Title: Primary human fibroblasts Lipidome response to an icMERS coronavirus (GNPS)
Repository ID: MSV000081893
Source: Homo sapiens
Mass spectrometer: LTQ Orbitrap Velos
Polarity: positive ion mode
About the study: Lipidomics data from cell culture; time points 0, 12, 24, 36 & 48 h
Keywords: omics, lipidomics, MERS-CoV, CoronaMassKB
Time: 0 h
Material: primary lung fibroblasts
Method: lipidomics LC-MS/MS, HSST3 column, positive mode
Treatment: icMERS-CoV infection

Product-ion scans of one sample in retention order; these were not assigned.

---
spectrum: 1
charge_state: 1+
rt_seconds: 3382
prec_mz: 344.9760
mz_values: [135.0970,163.2035,173.1437,217.0573,219.2642,223.2615,237.1933,268.0868,271.0418,283.2651,287.2556,292.2646,301.0916,303.3056,309.2654,327.4033,328.2785,329.2887]
intensity_values: [15,15,14,7,15,9,9,22,16,10,8,10,12,14,16,100,22,10]

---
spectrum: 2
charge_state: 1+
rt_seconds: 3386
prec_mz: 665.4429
mz_values: [283.2635,310.3484,432.6680,535.4018,536.3631,553.5418,593.5894,605.6782,606.7812,607.7702,608.4831,609.5633,629.8455,630.6238,633.7564,646.7062,647.6008,648.6426]
intensity_values: [6,18,4,11,7,11,6,11,6,23,17,100,15,26,11,20,48,16]

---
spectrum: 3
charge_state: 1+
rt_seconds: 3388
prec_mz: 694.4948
mz_values: [184.0171,184.9401,186.0847,553.6666,570.6507,607.5211,633.5726,634.6619,635.8271,636.8280,637.5351,638.4932,648.9312,658.8019,659.6740,675.7039,676.6774,677.6641]
intensity_values: [100,20,4,4,62,9,3,5,3,9,13,19,3,3,4,9,25,8]

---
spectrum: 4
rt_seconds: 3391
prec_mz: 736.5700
mz_values: [124.9990,184.0726,185.0761,186.0769,736.5734]
intensity_values: [1,100,25,11,3]

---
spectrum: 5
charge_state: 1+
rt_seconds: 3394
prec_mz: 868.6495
mz_values: [91.0539,93.0699,95.0854,109.1009,119.0853,121.1013,123.1166,135.1160,137.1322,151.1472,184.0728,246.0885,260.1051,262.0836,289.2528,305.2462,307.2622,309.2775]
intensity_values: [1,1,6,5,1,2,2,1,2,1,11,7,2,2,1,6,100,12]

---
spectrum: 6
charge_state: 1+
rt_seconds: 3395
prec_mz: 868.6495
mz_values: [305.3445,307.2453,308.0969,309.3512,369.3826,613.6268,627.7015,683.0051,683.7915,727.7542,736.6564,737.7391,781.7275,808.6544,809.6942,810.6593,850.8330,851.8024]
intensity_values: [7,100,3,20,4,8,19,3,25,19,4,6,4,6,10,16,20,23]

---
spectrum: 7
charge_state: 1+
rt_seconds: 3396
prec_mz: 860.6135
mz_values: [183.9919,184.8674,256.0437,257.1013,578.4286,596.5187,603.5918,604.6252,605.6254,675.5170,773.7517,800.5765,801.6129,802.7498,828.6899,841.8196,842.8737,843.7754]
intensity_values: [100,3,2,1,2,2,5,17,44,3,2,3,17,1,2,1,6,4]

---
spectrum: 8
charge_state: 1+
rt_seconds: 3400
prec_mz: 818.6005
mz_values: [184.0020,508.4552,552.4946,563.5864,605.7052,633.7091,635.6237,677.6282,758.8503,759.5973,760.7300,800.7985]
intensity_values: [100,2,2,1,1,4,4,62,2,17,3,2]

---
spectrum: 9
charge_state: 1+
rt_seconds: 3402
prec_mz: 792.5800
mz_values: [184.0183,227.1520,255.2690,262.2552,283.2507,311.2803,506.4922,526.3907,552.4883,605.6649,606.6185,607.6327,612.6752,651.6099,652.5802,733.5807,734.7379,749.4631]
intensity_values: [100,6,8,1,10,10,1,6,7,1,3,14,4,89,2,2,1,1]

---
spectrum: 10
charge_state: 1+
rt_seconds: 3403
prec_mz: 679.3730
mz_values: [305.3037,322.0156,323.3372,511.2918,567.4114,623.4548,624.0637,660.9655,662.2410]
intensity_values: [4,10,25,3,24,100,4,3,29]

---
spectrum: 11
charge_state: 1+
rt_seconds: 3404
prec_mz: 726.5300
mz_values: [269.3060,270.3091,361.3394,362.3484,363.3481,364.3234,365.3264,366.3196,585.7571,608.7650,666.5977,667.5957,706.5844,707.6936,708.6694]
intensity_values: [1,1,17,32,18,79,100,46,2,4,2,5,1,23,38]

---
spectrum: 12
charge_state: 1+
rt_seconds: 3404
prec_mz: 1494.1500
mz_values: [732.7172,734.6824,735.7234,748.7326,749.7427,758.7249,760.0013,760.7133,761.7101,774.7386,819.8949,845.8186,917.7668,943.7612,1435.3125]
intensity_values: [2,98,6,15,1,2,6,100,6,15,1,2,6,7,5]

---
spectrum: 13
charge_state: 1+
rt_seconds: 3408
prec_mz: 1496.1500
mz_values: [734.6989,735.6943,736.6787,748.7222,749.7043,750.7217,760.7366,761.6861,762.6798,774.7125,775.7319,776.7308,917.7522,918.7870,943.7805,944.7648,1436.3346,1437.2526]
intensity_values: [84,96,24,12,16,4,86,100,27,13,17,4,5,6,5,7,8,5]

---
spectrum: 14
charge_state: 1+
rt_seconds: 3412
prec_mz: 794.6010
mz_values: [184.0503,184.8623,186.0453,482.4868,508.4250,611.6366,652.6652,653.6764,735.5846]
intensity_values: [100,8,1,1,1,6,1,13,26]

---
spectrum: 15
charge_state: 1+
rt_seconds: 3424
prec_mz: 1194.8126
mz_values: [563.3276,619.3667,675.4359,727.8826,729.3058,731.4902,784.7444,785.4323,786.1428,787.5431,839.4760,841.3635,842.4486,843.6396,896.2849,897.4375,899.7424,953.4543]
intensity_values: [13,19,40,4,60,48,21,76,4,9,4,100,4,12,7,49,10,12]

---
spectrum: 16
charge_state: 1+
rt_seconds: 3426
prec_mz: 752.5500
mz_values: [267.3235,361.3452,362.3491,363.3640,364.3182,365.3259,366.3138,387.3569,388.3401,389.3614,390.3428,391.3446,392.3317,611.6536,693.5653,709.6385,733.6779,734.6769]
intensity_values: [3,11,18,14,74,100,52,22,46,33,52,79,50,24,9,3,3,88]

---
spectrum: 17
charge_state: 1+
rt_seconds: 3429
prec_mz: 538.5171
mz_values: [149.0443,151.0407,167.0544,221.0842,223.0637,264.2663,281.0501,282.0502,282.2786,283.0472,299.0608,300.0605,301.0578,346.9722,361.0250,416.0376,417.0335,520.5437]
intensity_values: [90,20,18,13,12,29,52,24,20,59,85,50,100,30,20,15,82,16]

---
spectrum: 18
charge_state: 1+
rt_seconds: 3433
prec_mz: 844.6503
mz_values: [146.9805,148.1119,184.0725,185.0755,207.0528,226.2132,239.9999,246.0878,247.0923,281.2462,309.2774,336.2804,343.2053,504.3446,599.4854,738.7000]
intensity_values: [9,5,100,7,9,5,4,19,5,78,92,4,5,5,9,4]

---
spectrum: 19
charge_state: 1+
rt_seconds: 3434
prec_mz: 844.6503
mz_values: [262.2543,281.2076,309.3394,504.5972,589.7125,599.6815,659.7706,661.6517,703.6805,723.6793,746.8258,784.8049,785.6787,786.7445,799.0275,826.7838,827.9825,836.8417]
intensity_values: [5,44,67,5,9,7,29,8,100,15,6,17,54,33,9,32,6,7]

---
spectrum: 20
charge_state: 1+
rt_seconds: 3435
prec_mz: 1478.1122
mz_values: [706.9457,716.6210,717.8417,718.7157,719.6080,731.9895,732.8297,734.7137,736.0114,744.7162,758.8087,760.7043,761.8047,762.9280,774.7932,901.9501,943.7058,1419.4163]
intensity_values: [2,4,10,93,4,2,11,3,1,5,2,100,7,2,8,3,11,4]

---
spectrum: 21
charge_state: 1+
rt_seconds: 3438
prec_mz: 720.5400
mz_values: [184.0165,184.9678,577.6197,578.6544,579.6218,580.6426,647.5493,702.7811]
intensity_values: [28,4,11,26,100,1,1,1]

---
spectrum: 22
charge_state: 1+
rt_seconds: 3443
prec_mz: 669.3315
mz_values: [277.2540,295.2377,295.9270,312.3037,340.0210,538.6321,650.9233,652.2719]
intensity_values: [9,78,3,1,26,1,11,100]

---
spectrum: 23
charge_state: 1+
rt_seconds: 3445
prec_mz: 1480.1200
mz_values: [577.6591,718.7667,719.7366,720.8008,732.8268,733.8129,734.6826,746.2407,746.9056,760.7234,761.7035,762.7070,774.8972,775.7544,776.8549,955.0453,1421.4587,1458.3463]
intensity_values: [24,49,61,60,8,7,22,7,13,100,61,70,9,7,7,7,10,7]

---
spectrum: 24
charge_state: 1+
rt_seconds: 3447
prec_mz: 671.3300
mz_values: [278.3263,295.3196,340.1956,341.1599,342.0596,540.7822,652.8035,654.2756,655.5157]
intensity_values: [1,34,9,4,9,2,8,100,2]

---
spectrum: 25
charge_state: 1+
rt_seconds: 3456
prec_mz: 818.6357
mz_values: [184.0747,479.4163,480.4142,507.3352,535.9498,552.5106,561.8047,563.6167,578.5345,633.6600,635.3998,677.6415,678.6833,758.6483,759.6876,760.7489,775.6847,800.6920]
intensity_values: [43,2,2,2,2,4,1,6,2,21,2,100,2,5,17,44,6,13]

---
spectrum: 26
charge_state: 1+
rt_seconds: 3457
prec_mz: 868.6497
mz_values: [95.0857,121.1001,145.1021,147.1170,173.1319,184.0726,227.1996,243.2103,246.0880,255.2310,260.1061,305.2459,307.2620,309.2775,384.3575,482.3388,504.3449,685.4219]
intensity_values: [5,4,3,4,4,43,6,15,100,4,4,9,16,55,4,5,8,8]

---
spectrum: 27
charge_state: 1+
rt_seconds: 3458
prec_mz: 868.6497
mz_values: [246.0903,305.2437,307.2113,309.2936,482.4857,504.5661,507.5008,612.8341,613.7688,683.7599,727.7952,783.6451,808.7703,809.6902,810.7526,836.6606,850.8240,851.8771]
intensity_values: [29,7,10,28,12,15,11,18,33,100,12,18,12,19,38,20,50,19]

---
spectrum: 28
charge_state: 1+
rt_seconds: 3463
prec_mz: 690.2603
mz_values: [184.0085,325.3237,326.3505,339.3607,340.3409,350.2762,351.2634,364.2797,365.2832,366.2622,378.3609,382.4230,549.5837,633.4518,634.6608,671.6783,672.6808,673.6796]
intensity_values: [35,20,28,21,29,89,87,88,97,17,20,25,79,39,18,100,80,17]

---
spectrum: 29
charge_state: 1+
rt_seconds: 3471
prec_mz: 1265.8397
mz_values: [347.2636,388.0029,495.2064,541.5325,613.5106,614.9797,621.7618,632.8263,634.6107,754.8779,849.8909,898.0046,912.6512,957.8386,1152.1565,1207.1443,1234.0233,1237.4930]
intensity_values: [66,35,49,45,68,62,29,81,63,33,33,72,27,28,40,81,41,100]

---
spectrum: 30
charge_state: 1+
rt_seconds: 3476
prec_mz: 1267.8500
mz_values: [408.4354,416.2918,507.7830,641.3132,742.0234,766.1155,784.6335,814.9520,958.9688,975.9659,1094.0985,1149.6925,1186.1674,1200.3267,1224.1652,1236.0226,1250.3344,1267.8640]
intensity_values: [13,15,12,20,38,22,14,18,18,34,17,12,13,30,16,32,26,100]

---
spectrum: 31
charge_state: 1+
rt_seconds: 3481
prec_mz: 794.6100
mz_values: [184.0331,264.2863,614.7585,616.7810,632.7594,653.6367,654.6223]
intensity_values: [10,6,13,2,4,100,1]

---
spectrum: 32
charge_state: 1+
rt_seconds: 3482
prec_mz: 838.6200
mz_values: [184.0279,185.0109,186.0161,262.0222,478.4346,526.4889,554.4314,627.6453,653.6385,740.7629,761.7089,778.9388,779.7607,791.5690,820.9333,821.6738]
intensity_values: [100,29,11,4,1,1,2,1,25,1,2,1,2,3,3,1]

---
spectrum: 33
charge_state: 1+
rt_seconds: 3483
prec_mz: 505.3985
mz_values: [221.1920,235.2846,266.3300,281.1977,282.1523,283.3014,295.3522,417.1738,446.4549,447.4861,449.5470,463.6913,473.6834,487.5774,488.5289,489.5347,490.7243,497.1571]
intensity_values: [4,6,16,13,4,7,3,8,7,6,9,4,13,100,7,10,5,7]

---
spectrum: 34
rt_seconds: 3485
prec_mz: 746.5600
mz_values: [184.0756,577.6265,603.7059,604.7526,605.6396,606.3664,728.7104]
intensity_values: [17,1,9,16,100,5,1]

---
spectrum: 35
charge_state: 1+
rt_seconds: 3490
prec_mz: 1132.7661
mz_values: [309.3224,311.2963,528.3971,551.5595,552.7675,634.9025,685.8259,729.7686,788.3234,859.1158,880.8134,892.8649,918.8279,1005.7983,1086.7832,1098.0134,1100.2583,1115.1544]
intensity_values: [100,25,39,18,19,22,16,22,14,14,17,16,24,15,28,14,13,57]

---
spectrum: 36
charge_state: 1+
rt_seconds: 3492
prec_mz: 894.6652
mz_values: [506.4585,507.4583,508.4975,605.7135,637.7827,638.6394,639.6500,709.6635,753.8269,762.8135,763.7429,773.6770,835.3970,836.7386,837.8356,862.6042,876.7845,877.8634]
intensity_values: [12,29,8,6,22,30,100,34,9,18,58,21,18,37,8,14,51,18]

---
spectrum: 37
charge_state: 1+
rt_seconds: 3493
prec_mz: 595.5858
mz_values: [123.0798,149.0444,221.0831,239.0942,281.0516,281.2945,282.2785,285.0087,299.0610,299.3044,344.9749,355.0686,364.3928,400.9822,415.0363,418.9941,537.5342,578.5818]
intensity_values: [17,29,30,18,15,19,46,43,21,40,8,100,25,14,9,11,9,15]

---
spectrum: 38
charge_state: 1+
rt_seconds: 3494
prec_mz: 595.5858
mz_values: [355.0717,409.4707,535.5336,536.6019,537.5843,538.4664,539.5034,559.6411,560.7260,563.5656,576.7209,577.6298,578.7064]
intensity_values: [3,1,2,1,100,3,2,2,1,2,2,11,4]

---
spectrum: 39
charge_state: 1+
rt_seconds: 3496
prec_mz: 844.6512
mz_values: [184.1269,281.2848,309.3598,547.5154,588.5989,589.5964,599.6356,647.7889,659.7340,703.8021,723.7607,781.8590,785.0565,785.7084,786.7988,809.7811,826.8986,827.8076]
intensity_values: [9,5,4,4,4,4,3,4,100,57,4,4,4,21,87,5,49,11]

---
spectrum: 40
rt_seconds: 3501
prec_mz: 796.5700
mz_values: [184.0307,185.0202,613.6278,615.7478,616.7321,627.6272,653.6824,654.7112,655.6541,656.5705,736.9927,737.6309]
intensity_values: [10,1,5,2,1,1,7,11,100,2,1,27]

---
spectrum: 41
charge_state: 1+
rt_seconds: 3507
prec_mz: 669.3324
mz_values: [283.3219,294.3404,295.3143,311.3089,340.0152,452.4869,482.5051,552.7404,609.8351,612.6774,613.5663,622.8682,633.6898,634.8124,650.7328,652.2249,653.2463]
intensity_values: [2,1,59,2,19,1,3,3,1,1,5,2,1,2,19,100,2]

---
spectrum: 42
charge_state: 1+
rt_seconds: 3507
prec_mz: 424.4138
mz_values: [326.3773,352.4041,366.4130,367.3082,392.4294,406.4171]
intensity_values: [1,14,100,2,6,2]

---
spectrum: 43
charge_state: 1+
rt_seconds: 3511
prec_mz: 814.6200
mz_values: [184.0462,185.0576,186.0562,506.5097,628.8411,629.6620,630.4185,631.6687,652.8048,673.6497,716.6787,727.7102,754.6061,755.6306,756.7263,771.5607,796.1569,796.9025]
intensity_values: [100,29,10,1,3,79,4,2,1,9,4,3,3,23,2,10,3,6]

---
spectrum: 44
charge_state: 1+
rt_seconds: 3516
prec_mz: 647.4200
mz_values: [479.2308,535.2857,535.3533,591.3560,591.4450,647.4203]
intensity_values: [7,44,21,100,4,94]

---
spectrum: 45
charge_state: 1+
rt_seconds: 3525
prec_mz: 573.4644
mz_values: [233.1472,234.1468,299.2174,300.2526,317.3537,337.3745,356.4333,384.3779,412.4960,468.5448,499.2828,513.5768,515.5849,517.5137,537.5402,554.6542,555.5713,556.5215]
intensity_values: [19,7,14,10,15,15,7,12,9,25,12,9,20,12,8,18,100,30]

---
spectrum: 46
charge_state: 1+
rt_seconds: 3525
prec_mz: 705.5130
mz_values: [95.0854,109.1014,124.9990,184.0726,185.0762,186.0775,313.2738,314.2770,315.2777,316.2833,339.2878,340.2915,341.2943,342.2969,365.2626,366.2670,535.3306,591.3925]
intensity_values: [2,1,2,100,7,1,1,4,2,1,7,18,17,9,2,2,3,4]

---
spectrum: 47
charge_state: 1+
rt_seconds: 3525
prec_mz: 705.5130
mz_values: [184.0279,340.3109,341.3098,364.2704,365.2817,366.2684,367.3175,390.3318,391.4072,392.3336,393.3874,563.7211,564.6727,645.3952,647.5523,649.5664,686.6790,687.6908]
intensity_values: [46,19,20,51,100,73,22,8,15,16,8,9,18,9,25,9,42,44]

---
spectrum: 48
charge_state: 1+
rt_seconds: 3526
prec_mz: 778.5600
mz_values: [93.0696,184.0725,185.0761,186.0767,187.0803,227.1993,255.2311,283.2620,294.3149,295.3178,311.2941,385.2722,386.2755,387.2792,389.3033,390.2747,392.2901,393.2943]
intensity_values: [5,100,33,34,6,19,9,29,5,7,12,16,32,20,26,6,5,9]

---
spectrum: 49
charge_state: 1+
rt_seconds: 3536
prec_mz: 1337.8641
mz_values: [451.4677,728.7033,753.6427,898.8530,970.9974,971.8252,972.8838,975.9860,1026.0940,1132.7239,1134.9386,1147.1882,1191.2426,1262.0131,1279.2831,1305.1279,1306.3635,1320.0682]
intensity_values: [46,51,56,41,93,69,49,41,48,100,97,51,47,54,62,64,44,78]

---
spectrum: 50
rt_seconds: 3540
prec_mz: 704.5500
mz_values: [95.0857,109.1010,135.1164,184.0727,185.0762,266.2843,267.2870,313.2734,314.2757,315.2792,339.2886,340.2920,341.2946,364.2596,365.2634,366.2657,563.5394,686.5398]
intensity_values: [2,2,2,59,4,3,3,6,8,6,56,100,63,10,15,9,6,2]

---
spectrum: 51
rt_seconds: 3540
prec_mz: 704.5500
mz_values: [184.0359,313.3839,315.3703,339.3610,340.3602,341.3714,364.3204,365.3290,366.3159,390.3370,391.3534,392.3476,393.4315,563.6182,564.2379,685.7535,686.6545,687.4524]
intensity_values: [5,2,1,16,26,16,70,100,61,6,11,10,2,33,1,4,37,2]

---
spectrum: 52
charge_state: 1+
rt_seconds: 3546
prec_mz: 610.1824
mz_values: [149.0445,167.0551,221.0837,225.0423,239.0942,266.9984,281.0506,283.2627,285.0090,299.0611,344.9758,355.0689,359.0279,373.0798,400.9839,415.0356,418.9944,489.0543]
intensity_values: [17,5,27,3,17,4,14,2,28,22,5,100,1,2,12,11,8,3]

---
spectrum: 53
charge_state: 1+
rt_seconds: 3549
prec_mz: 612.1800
mz_values: [149.0444,221.0835,222.0841,223.0798,239.0940,281.0503,283.0476,285.0088,286.0090,287.0059,299.0608,301.0580,355.0687,356.0695,357.0665,402.9816,417.0332,420.9915]
intensity_values: [24,29,8,12,18,12,8,24,10,20,18,16,60,41,100,13,13,9]

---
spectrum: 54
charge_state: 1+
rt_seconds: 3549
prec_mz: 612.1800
mz_values: [221.0607,222.0753,223.0908,267.0971,269.0096,281.0537,282.0312,283.0779,355.1194,356.1154,357.1171,371.1084,372.1588,373.1556,417.0981,579.2067,594.6001,595.2932]
intensity_values: [4,2,2,1,1,5,3,4,61,45,100,3,3,6,1,9,2,4]

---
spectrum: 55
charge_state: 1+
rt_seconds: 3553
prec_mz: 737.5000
mz_values: [116.1068,123.1164,146.9810,184.0725,185.0760,186.0769,187.0797,295.3192,309.2720,311.2937,328.3164,368.3508,394.3668,403.7371,450.4339,566.5708,591.5305,613.5153]
intensity_values: [3,13,20,72,26,15,2,4,2,4,3,100,5,2,3,3,4,9]

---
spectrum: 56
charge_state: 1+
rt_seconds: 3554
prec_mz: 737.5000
mz_values: [184.0084,184.9849,186.0399,307.3204,368.3563,368.9664,394.4531,613.6592,639.6002,661.7692,677.7834,679.8929,690.7329,702.8336,705.7156,718.9071,719.6903,720.6417]
intensity_values: [22,9,5,3,100,6,4,67,5,3,3,4,7,5,5,8,20,11]

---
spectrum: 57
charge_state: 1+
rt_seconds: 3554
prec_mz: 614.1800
mz_values: [149.0445,151.0412,221.0835,222.0840,223.0800,239.0940,241.0908,283.0480,285.0089,286.0090,287.0059,299.0607,301.0584,355.0686,356.0694,357.0666,358.0672,359.0644]
intensity_values: [22,12,18,11,22,13,14,12,13,13,29,9,21,20,30,100,45,61]

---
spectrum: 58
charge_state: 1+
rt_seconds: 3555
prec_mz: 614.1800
mz_values: [221.0831,222.1560,223.0999,269.0154,281.0902,283.1513,284.1253,355.1323,356.1297,357.1118,358.0938,359.1178,373.2245,374.2149,375.1384,580.1828,581.2184,597.1254]
intensity_values: [3,2,3,2,2,5,2,18,26,100,48,65,5,3,4,2,12,9]

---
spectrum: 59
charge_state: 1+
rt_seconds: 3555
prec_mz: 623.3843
mz_values: [399.1349,455.1965,511.2589,567.3207,623.3823]
intensity_values: [3,26,100,30,3]

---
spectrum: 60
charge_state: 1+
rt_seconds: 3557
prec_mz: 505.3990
mz_values: [123.1309,235.2560,239.2072,281.2558,323.3994,337.3904,351.4079,365.4340,379.4302,407.4909,417.2414,431.5230,445.5473,447.5263,449.5374,487.4925,488.3334,490.7036]
intensity_values: [6,6,7,13,6,8,8,7,8,8,6,5,5,7,11,100,10,7]
